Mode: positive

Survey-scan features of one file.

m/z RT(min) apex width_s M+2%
130.021 0.73 3.4e1 4 -
226.907 0.73 2.6e1 4 -
110.309 0.73 2.6e1 3 -
616.855 0.73 2.5e1 4 -
475.781 0.73 2.1e1 3 -
336.920 0.73 2.0e1 4 -
255.948 0.74 6.9e1 5 -
214.914 0.74 6.9e1 4 -
451.903 0.74 5.0e1 3 -
117.950 0.74 4.5e1 4 -
123.042 0.74 4.4e1 3 -
901.789 0.74 3.1e1 4 -
105.006 0.74 3.1e1 5 -
679.824 0.74 2.9e1 4 -
1032.467 0.79 6.6e1 3 -
196.874 0.79 4.6e1 5 -
350.777 0.84 4.3e1 3 -
322.968 0.85 4.7e1 4 -
458.901 0.85 2.7e1 4 -
131.056 0.85 4.5e1 4 -
298.993 0.85 3.7e1 4 -
187.026 0.85 3.0e1 3 -
252.976 0.86 7.5e1 3 -
118.086 0.87 7.5e1 4 -
129.057 0.91 4.5e1 2 -
193.073 0.91 4.1e1 2 -
652.235 0.92 6.0e1 2 -
666.181 0.92 5.7e1 3 -
835.261 0.93 6.6e1 2 -
337.084 0.93 6.1e1 3 -
152.059 0.93 6.0e1 3 -
696.227 0.93 5.8e1 2 -
885.246 0.93 5.3e1 2 -
324.066 0.93 4.6e1 3 -
304.146 0.93 2.9e1 4 -
264.028 0.94 7.4e1 6 -
354.109 0.94 3.9e1 4 -
576.098 0.94 3.9e1 3 -
448.169 0.94 3.8e1 4 -
115.041 0.94 3.7e1 5 -
157.014 0.94 3.0e1 9 -
149.061 0.94 2.7e1 3 -
728.157 0.94 2.7e1 4 -
476.166 0.95 7.8e1 4 -
738.148 0.95 6.8e1 4 -
1139.252 0.95 5.6e1 3 -
525.661 0.95 4.9e1 3 -
673.164 0.95 4.9e1 5 -
631.155 0.95 3.6e1 2 -
143.038 0.95 2.5e1 5 -
1201.252 0.96 7.1e1 4 -
805.190 0.96 6.4e1 2 -
861.129 0.96 4.0e1 5 -
499.117 0.96 3.2e1 9 -
1203.214 0.97 1.8e1 3 -
227.017 0.98 5.3e1 3 -
105.111 0.98 2.0e1 10 -
759.004 0.99 3.4e1 3 -
569.122 0.99 2.5e1 3 -
565.061 1.00 3.1e1 4 -
995.054 1.01 2.9e1 5 -
116.065 1.01 2.2e1 6 -
652.925 1.01 3.0e1 5 -
463.066 1.02 3.7e1 4 -
212.848 1.02 2.7e1 7 -
509.026 1.03 2.4e1 5 -
860.145 1.03 2.1e1 4 -
874.099 1.03 1.8e1 4 -
396.031 1.04 3.3e1 7 -
837.126 1.04 3.0e1 3 -
707.227 1.04 2.9e1 3 -
836.133 1.04 2.5e1 7 -
805.180 1.05 3.1e1 5 -
897.074 1.05 2.6e1 3 -
335.069 1.05 2.3e1 3 -
396.040 1.06 5.0e1 6 -
184.074 1.06 2.5e1 6 -
279.050 1.07 3.0e1 7 -
494.029 1.07 2.2e1 7 -
304.153 1.07 2.2e1 7 -
495.019 1.08 3.0e1 7 -
157.011 1.10 2.8e1 5 -
305.132 1.13 2.2e1 6 -
189.040 1.15 2.8e1 11 -
305.138 1.15 1.8e1 3 -
277.976 1.16 3.3e1 5 -
279.041 1.18 1.7e1 5 -
145.048 1.18 1.6e1 12 -
165.054 1.19 4.1e1 6 -
139.040 1.19 3.5e1 6 -
150.060 1.19 2.3e1 6 -
138.058 1.19 1.8e1 4 -
138.998 1.20 1.6e1 4 -
452.994 1.21 1.6e1 3 -
543.133 1.22 7.8e1 4 -
396.042 1.22 3.2e1 6 -
230.992 1.23 4.1e1 6 -
335.968 1.23 1.7e1 8 -
129.021 1.23 4.6e1 6 -
261.043 1.23 2.7e1 6 -
141.962 1.23 2.5e1 8 -
277.114 1.24 2.8e1 4 -
516.997 1.26 2.4e1 5 -
365.109 1.27 6.2e1 5 -
589.071 1.27 2.3e1 10 -
588.065 1.28 2.2e1 4 -
738.149 1.29 1.5e1 4 -
396.036 1.29 3.5e1 6 -
305.986 1.30 1.9e1 3 -
514.132 1.31 4.9e1 3 -
101.023 1.31 2.1e1 6 -
259.967 1.31 1.6e1 7 -
325.121 1.31 1.6e1 4 -
460.206 1.32 7.9e1 3 -
152.059 1.32 7.2e1 4 -
356.156 1.32 6.9e1 3 -
219.098 1.32 6.6e1 4 -
115.042 1.32 3.5e1 7 -
189.037 1.32 3.1e1 8 -
338.107 1.32 2.6e1 3 -
217.130 1.33 7.1e1 3 -
152.056 1.33 6.4e1 4 -
112.051 1.33 5.8e1 2 -
365.099 1.33 3.5e1 4 -
143.037 1.33 2.8e1 7 -
645.177 1.33 2.1e1 3 -
382.076 1.34 4.5e1 3 -
386.033 1.34 4.4e1 3 -
189.042 1.34 3.7e1 7 -
219.141 1.34 1.7e1 5 -
175.108 1.35 2.1e1 4 -
157.014 1.37 5.1e1 18 -
158.962 1.37 1.6e1 12 -
111.010 1.38 2.3e1 9 -
123.046 1.39 6.3e1 7 -
246.987 1.40 2.2e1 5 -
361.952 1.40 1.6e1 3 -
104.055 1.42 5.4e1 6 -
269.973 1.42 2.5e1 4 -
134.040 1.42 2.0e1 6 -
182.082 1.43 1.7e1 7 -
191.020 1.43 1.6e1 3 -
419.966 1.44 4.2e1 5 -
484.115 1.44 1.8e1 4 -
113.023 1.45 3.4e1 4 -
189.039 1.45 3.2e1 4 -
365.107 1.45 2.1e1 4 -
141.959 1.46 1.9e1 3 -
320.151 1.46 1.8e1 5 -
453.970 1.46 1.8e1 3 -
449.975 1.48 6.6e1 5 -
222.063 1.48 4.7e1 3 -
462.983 1.48 3.7e1 4 -
123.006 1.48 2.3e1 4 -
170.021 1.48 2.0e1 3 -
113.026 1.49 7.9e1 4 -
141.018 1.49 6.6e1 3 -
143.032 1.49 5.4e1 5 -
148.060 1.49 5.2e1 10 -
247.138 1.49 3.5e1 4 -
228.052 1.49 2.7e1 5 -
227.015 1.50 5.9e1 5 -
125.024 1.50 5.4e1 4 -
222.058 1.50 3.6e1 6 -
588.074 1.50 1.5e1 4 -
215.016 1.51 5.6e1 5 -
450.980 1.51 4.1e1 5 -
391.984 1.51 3.2e1 3 -
451.999 1.51 2.3e1 4 -
215.018 1.51 7.7e1 3 -
440.984 1.51 6.8e1 4 -
147.032 1.51 6.6e1 4 -
189.125 1.51 4.1e1 3 -
140.009 1.51 2.8e1 3 -
442.985 1.51 2.4e1 3 -
314.979 1.51 2.0e1 7 -
435.977 1.51 1.9e1 3 -
277.038 1.52 5.3e1 3 -
406.146 1.52 4.6e1 5 -
420.976 1.52 2.9e1 4 -
189.043 1.52 2.5e1 3 -
392.985 1.52 1.6e1 6 -
568.137 1.52 1.5e1 3 -
673.189 1.53 5.3e1 4 -
263.955 1.53 2.3e1 5 -
406.152 1.54 5.4e1 4 -
589.076 1.54 2.2e1 5 -
335.947 1.54 2.1e1 5 -
127.040 1.57 1.7e1 5 -
113.966 1.58 2.2e1 5 -
256.130 1.60 3.7e1 6 -
128.950 1.60 1.6e1 6 -
182.083 1.61 3.5e1 5 -
211.966 1.61 1.6e1 4 -
277.038 1.61 4.1e1 3 -
292.139 1.64 1.8e1 5 -
228.968 1.65 3.8e1 7 -
275.999 1.66 1.6e1 4 -
113.964 1.67 2.1e1 4 -
130.968 1.67 1.9e1 3 -
